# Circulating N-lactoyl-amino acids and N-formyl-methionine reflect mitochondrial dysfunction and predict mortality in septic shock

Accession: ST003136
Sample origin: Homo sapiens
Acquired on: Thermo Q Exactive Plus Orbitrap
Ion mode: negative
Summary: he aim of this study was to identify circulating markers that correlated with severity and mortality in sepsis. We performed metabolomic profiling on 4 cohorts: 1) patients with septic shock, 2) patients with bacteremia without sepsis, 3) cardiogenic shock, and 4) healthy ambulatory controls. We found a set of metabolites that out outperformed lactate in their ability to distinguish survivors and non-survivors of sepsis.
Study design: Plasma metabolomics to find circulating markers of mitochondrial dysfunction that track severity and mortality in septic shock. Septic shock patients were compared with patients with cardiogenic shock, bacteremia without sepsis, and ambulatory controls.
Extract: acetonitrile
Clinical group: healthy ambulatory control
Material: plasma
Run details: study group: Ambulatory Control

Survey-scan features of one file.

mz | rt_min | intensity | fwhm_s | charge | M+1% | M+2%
181.951 | 4.75 | 2.6e5 | 9 | - | - | -
403.122 | 4.75 | 1.8e5 | 7 | - | - | -
267.010 | 4.75 | 9.1e4 | 11 | - | - | -
182.058 | 4.75 | 8.5e4 | 9 | - | - | -
275.071 | 4.75 | 8.2e4 | 6 | - | - | -
201.113 | 4.75 | 7.3e4 | 8 | - | - | -
294.993 | 4.75 | 6.3e4 | 7 | - | - | -
327.070 | 4.75 | 5.7e4 | 6 | - | - | -
361.151 | 4.75 | 5.1e4 | 7 | - | - | -
182.000 | 4.75 | 5.0e4 | 8 | - | - | -
468.171 | 4.76 | 9.9e5 | 6 | 1 | 15 | -
365.071 | 4.76 | 9.1e5 | 8 | 1 | 11 | -
222.135 | 4.76 | 7.9e5 | 19 | 1 | 10 | -
214.102 | 4.76 | 3.8e5 | 6 | - | - | -
673.192 | 4.76 | 3.7e5 | 6 | 1 | 20 | -
322.065 | 4.76 | 3.3e5 | 7 | - | - | -
403.027 | 4.76 | 2.9e5 | 8 | 1 | 12 | -
305.039 | 4.76 | 1.7e5 | 7 | - | - | -
166.003 | 4.76 | 1.6e5 | 8 | - | - | -
466.205 | 4.76 | 1.3e5 | 6 | - | - | -
114.936 | 4.76 | 1.3e5 | 9 | - | - | -
343.187 | 4.76 | 1.1e5 | 5 | - | - | -
162.023 | 4.76 | 9.1e4 | 6 | - | - | -
181.064 | 4.76 | 8.8e4 | 5 | - | - | -
106.044 | 4.76 | 7.3e4 | 5 | - | - | -
350.969 | 4.76 | 6.5e4 | 8 | - | - | -
344.995 | 4.76 | 5.1e4 | 7 | - | - | -
107.050 | 4.76 | 5.0e4 | 6 | - | - | -
281.957 | 4.76 | 5.0e4 | 12 | - | - | -
813.069 | 4.76 | 4.7e4 | 5 | - | - | -
323.161 | 4.76 | 4.4e4 | 5 | - | - | -
207.051 | 4.76 | 3.9e4 | 11 | - | - | -
140.046 | 4.76 | 3.8e4 | 13 | - | - | -
339.056 | 4.78 | 7.4e5 | 14 | 1 | 13 | -
385.088 | 4.78 | 7.4e5 | 7 | 1 | 11 | -
262.070 | 4.78 | 4.2e5 | 7 | 1 | 13 | -
111.031 | 4.78 | 3.3e5 | 7 | - | - | -
112.015 | 4.78 | 3.3e5 | 11 | - | - | -
360.130 | 4.78 | 2.7e5 | 6 | - | - | -
338.060 | 4.78 | 2.2e5 | 12 | - | - | -
608.048 | 4.78 | 2.2e5 | 8 | 1 | 21 | -
590.109 | 4.78 | 2.1e5 | 6 | - | - | -
140.023 | 4.78 | 2.1e5 | 11 | - | - | -
797.095 | 4.78 | 1.7e5 | 7 | 1 | 31 | -
163.040 | 4.78 | 1.5e5 | 6 | - | - | -
383.122 | 4.78 | 1.2e5 | 5 | - | - | -
157.050 | 4.78 | 1.2e5 | 8 | - | - | -
202.049 | 4.78 | 1.1e5 | 7 | - | - | -
277.074 | 4.78 | 9.1e4 | 9 | - | - | -
467.090 | 4.78 | 8.1e4 | 6 | - | - | -
356.028 | 4.78 | 7.7e4 | 8 | - | - | -
122.025 | 4.78 | 6.6e4 | 23 | - | - | -
401.062 | 4.78 | 6.1e4 | 5 | - | - | -
238.025 | 4.78 | 5.9e4 | 7 | - | - | -
93.035 | 4.78 | 5.6e4 | 7 | - | - | -
332.080 | 4.78 | 5.3e4 | 12 | - | - | -
407.069 | 4.78 | 5.2e4 | 5 | - | - | -
588.144 | 4.78 | 5.2e4 | 5 | - | - | -
119.050 | 4.78 | 5.1e4 | 6 | - | - | -
127.897 | 4.78 | 4.9e4 | 38 | - | - | -
166.013 | 4.78 | 4.5e4 | 6 | - | - | -
158.939 | 4.78 | 4.4e4 | 16 | - | - | -
297.145 | 4.78 | 3.8e4 | 5 | - | - | -
239.991 | 4.80 | 2.2e5 | 12 | - | - | -
217.083 | 4.80 | 1.9e5 | 6 | - | - | -
497.175 | 4.80 | 1.3e5 | 6 | - | - | -
166.029 | 4.80 | 1.3e5 | 6 | - | - | -
524.101 | 4.80 | 1.2e5 | 5 | - | - | -
445.012 | 4.80 | 7.8e4 | 7 | - | - | -
241.988 | 4.80 | 7.6e4 | 11 | - | - | -
136.040 | 4.80 | 7.1e4 | 7 | - | - | -
324.072 | 4.80 | 4.8e4 | 9 | - | - | -
182.025 | 4.82 | 6.1e5 | 11 | - | - | -
264.035 | 4.82 | 4.8e5 | 12 | - | - | -
165.023 | 4.82 | 1.8e5 | 8 | - | - | -
181.948 | 4.82 | 1.6e5 | 11 | - | - | -
98.949 | 4.82 | 1.1e5 | 19 | - | - | -
196.061 | 4.82 | 9.6e4 | 5 | - | - | -
106.041 | 4.82 | 7.5e4 | 48 | - | - | -
392.106 | 4.82 | 6.8e4 | 16 | - | - | -
410.147 | 4.82 | 5.4e4 | 6 | - | - | -
117.929 | 4.82 | 4.9e4 | 13 | - | - | -
378.072 | 4.82 | 4.2e4 | 8 | - | - | -
141.011 | 4.82 | 4.2e4 | 14 | - | - | -
145.014 | 4.84 | 5.4e5 | 12 | - | - | -
534.049 | 4.84 | 3.9e5 | 3 | - | - | -
339.092 | 4.84 | 3.5e5 | 8 | - | - | -
105.047 | 4.84 | 2.7e5 | 22 | - | - | -
79.957 | 4.84 | 2.0e5 | 6 | - | - | -
239.092 | 4.84 | 1.5e5 | 11 | - | - | -
189.088 | 4.84 | 1.2e5 | 5 | - | - | -
345.002 | 4.84 | 1.0e5 | 8 | - | - | -
192.029 | 4.84 | 9.5e4 | 6 | - | - | -
182.005 | 4.84 | 9.1e4 | 13 | - | - | -
276.085 | 4.84 | 9.1e4 | 5 | - | - | -
136.024 | 4.84 | 9.0e4 | 5 | - | - | -
333.057 | 4.84 | 8.3e4 | 6 | - | - | -
152.996 | 4.84 | 8.1e4 | 5 | - | - | -
194.905 | 4.84 | 7.9e4 | 13 | - | - | -
200.986 | 4.84 | 7.3e4 | 14 | - | - | -
278.981 | 4.84 | 6.2e4 | 7 | - | - | -
236.060 | 4.84 | 5.7e4 | 5 | - | - | -
127.999 | 4.84 | 4.1e4 | 16 | - | - | -
267.124 | 4.84 | 3.9e4 | 8 | - | - | -
181.000 | 4.84 | 3.8e4 | 9 | - | - | -
198.075 | 4.86 | 7.2e5 | 6 | - | - | -
476.025 | 4.86 | 4.1e5 | 5 | - | - | -
296.135 | 4.86 | 3.6e5 | 6 | - | - | -
197.082 | 4.86 | 3.5e5 | 5 | - | - | -
204.088 | 4.86 | 1.8e5 | 15 | - | - | -
192.034 | 4.86 | 1.7e5 | 6 | - | - | -
379.069 | 4.86 | 1.6e5 | 11 | - | - | -
212.953 | 4.86 | 1.5e5 | 5 | - | - | -
275.161 | 4.86 | 1.4e5 | 5 | - | - | -
109.041 | 4.86 | 1.3e5 | 77 | - | - | -
136.892 | 4.86 | 9.9e4 | 9 | - | - | -
156.064 | 4.86 | 9.5e4 | 9 | - | - | -
623.022 | 4.86 | 8.9e4 | 6 | - | - | -
134.865 | 4.86 | 7.7e4 | 9 | - | - | -
125.900 | 4.86 | 7.4e4 | 14 | - | - | -
350.078 | 4.86 | 6.9e4 | 11 | - | - | -
365.089 | 4.86 | 6.9e4 | 7 | - | - | -
135.045 | 4.86 | 6.6e4 | 15 | - | - | -
280.084 | 4.86 | 6.4e4 | 9 | - | - | -
411.032 | 4.86 | 6.2e4 | 7 | - | - | -
292.034 | 4.86 | 6.0e4 | 7 | - | - | -
181.060 | 4.86 | 5.6e4 | 6 | - | - | -
163.028 | 4.86 | 4.2e4 | 6 | - | - | -
135.971 | 4.86 | 4.0e4 | 15 | - | - | -
343.995 | 4.86 | 4.0e4 | 12 | - | - | -
307.047 | 4.88 | 6.5e5 | 6 | - | - | -
98.025 | 4.88 | 5.9e5 | 7 | - | - | -
397.116 | 4.88 | 5.0e5 | 15 | - | - | -
74.025 | 4.88 | 4.7e5 | 8 | - | - | -
134.895 | 4.88 | 4.2e5 | 8 | - | - | -
283.097 | 4.88 | 2.6e5 | 5 | - | - | -
351.074 | 4.88 | 2.2e5 | 12 | - | - | -
129.032 | 4.88 | 2.1e5 | 6 | - | - | -
189.040 | 4.88 | 2.0e5 | 6 | - | - | -
564.997 | 4.88 | 1.7e5 | 5 | - | - | -
132.868 | 4.88 | 1.4e5 | 13 | - | - | -
396.019 | 4.88 | 1.3e5 | 5 | - | - | -
356.120 | 4.88 | 1.2e5 | 9 | - | - | -
84.046 | 4.88 | 1.2e5 | 7 | - | - | -
92.026 | 4.88 | 1.0e5 | 35 | - | - | -
245.971 | 4.88 | 8.2e4 | 5 | - | - | -
171.103 | 4.88 | 7.6e4 | 16 | - | - | -
201.088 | 4.88 | 7.4e4 | 5 | - | - | -
147.043 | 4.88 | 7.1e4 | 6 | - | - | -
487.981 | 4.88 | 5.6e4 | 5 | - | - | -
223.933 | 4.88 | 5.0e4 | 5 | - | - | -
138.020 | 4.88 | 4.8e4 | 23 | - | - | -
158.989 | 4.88 | 4.7e4 | 35 | - | - | -
119.045 | 4.88 | 4.6e4 | 32 | - | - | -
579.058 | 4.88 | 4.0e4 | 5 | - | - | -
281.067 | 4.90 | 9.8e5 | 7 | 1 | 6 | -
124.002 | 4.90 | 5.8e5 | 14 | - | - | -
499.052 | 4.90 | 5.7e5 | 5 | - | - | -
521.033 | 4.90 | 4.4e5 | 5 | - | - | -
227.961 | 4.90 | 4.0e5 | 6 | - | - | -
124.004 | 4.90 | 3.8e5 | 5 | - | - | -
418.001 | 4.90 | 3.8e5 | 7 | - | - | -
543.015 | 4.90 | 2.8e5 | 5 | - | - | -
286.978 | 4.90 | 2.4e5 | 7 | - | - | -
104.036 | 4.90 | 2.2e5 | 6 | - | - | -
135.012 | 4.90 | 2.2e5 | 5 | - | - | -
257.078 | 4.90 | 2.2e5 | 5 | - | - | -
174.077 | 4.90 | 2.1e5 | 7 | - | - | -
275.032 | 4.90 | 2.0e5 | 7 | - | - | -
345.097 | 4.90 | 1.8e5 | 5 | - | - | -
337.093 | 4.90 | 1.7e5 | 17 | - | - | -
116.085 | 4.90 | 1.5e5 | 7 | - | - | -
396.120 | 4.90 | 1.2e5 | 14 | - | - | -
668.030 | 4.90 | 8.1e4 | 5 | - | - | -
285.095 | 4.90 | 7.8e4 | 8 | - | - | -
353.007 | 4.90 | 7.1e4 | 5 | - | - | -
419.996 | 4.90 | 5.2e4 | 5 | - | - | -
171.139 | 4.90 | 5.0e4 | 18 | - | - | -
328.125 | 4.90 | 4.9e4 | 6 | - | - | -
299.968 | 4.90 | 4.1e4 | 12 | - | - | -
316.045 | 4.90 | 3.7e4 | 7 | - | - | -
175.018 | 4.92 | 2.8e5 | 7 | - | - | -
164.000 | 4.92 | 1.3e5 | 8 | - | - | -
223.098 | 4.92 | 8.9e4 | 7 | - | - | -
176.002 | 4.92 | 8.2e4 | 6 | - | - | -
150.017 | 4.92 | 7.4e4 | 8 | - | - | -
125.013 | 4.92 | 4.2e4 | 5 | - | - | -
357.111 | 4.94 | 7.5e5 | 5 | - | - | -
338.109 | 4.94 | 4.1e5 | 12 | - | - | -
292.140 | 4.94 | 3.7e5 | 14 | - | - | -
334.095 | 4.94 | 2.6e5 | 9 | - | - | -
185.057 | 4.94 | 2.5e5 | 6 | - | - | -
298.160 | 4.94 | 2.0e5 | 16 | - | - | -
211.098 | 4.94 | 1.5e5 | 11 | - | - | -
181.966 | 4.94 | 8.9e4 | 11 | - | - | -
333.099 | 4.94 | 7.5e4 | 6 | - | - | -
398.119 | 4.94 | 7.2e4 | 13 | - | - | -
334.081 | 4.96 | 5.6e5 | 12 | - | - | -
379.136 | 4.96 | 3.4e5 | 5 | - | - | -
236.971 | 4.96 | 8.2e4 | 50 | - | - | -
